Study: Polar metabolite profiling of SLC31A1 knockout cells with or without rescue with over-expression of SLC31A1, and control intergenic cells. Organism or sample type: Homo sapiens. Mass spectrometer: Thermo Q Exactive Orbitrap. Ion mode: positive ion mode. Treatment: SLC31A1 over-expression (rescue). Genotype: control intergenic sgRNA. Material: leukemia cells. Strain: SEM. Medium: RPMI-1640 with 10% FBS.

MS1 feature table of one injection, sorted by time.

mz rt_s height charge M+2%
99.079 707 4.6e5 - -
160.076 712 6.9e5 - -
709.936 713 2.6e6 - -
709.793 713 1.9e6 - -
710.223 713 1.8e6 - -
827.924 713 1.3e6 2 -
710.366 713 1.1e6 - -
709.649 713 7.2e5 - -
710.509 713 6.2e5 - -
827.757 713 4.9e5 - -
344.109 713 4.7e5 - -
621.571 713 4.0e5 - -
616.164 720 7.4e5 - -
277.103 720 4.7e5 - -
619.168 720 4.6e5 - -
635.143 720 4.1e5 - -
307.084 720 3.2e5 - -
195.025 723 8.3e5 - -
217.046 723 6.1e5 - -
308.091 725 5.2e5 - -
135.079 725 4.3e5 - -
176.106 725 3.3e5 - -
196.119 728 6.1e5 - -
100.063 728 4.7e5 - -
97.064 728 3.5e5 - -
102.066 730 2.8e6 - -
97.076 730 2.2e6 - -
75.055 730 1.5e6 - -
116.082 730 1.3e6 - -
505.070 730 1.2e6 - -
141.077 730 1.2e6 - -
255.043 730 8.0e5 - -
171.088 730 7.6e5 - -
103.050 730 7.1e5 - -
208.119 730 5.2e5 - -
118.061 730 5.0e5 - -
189.087 730 4.8e5 - -
119.082 730 4.6e5 - -
186.077 730 4.5e5 - -
180.088 730 4.4e5 - -
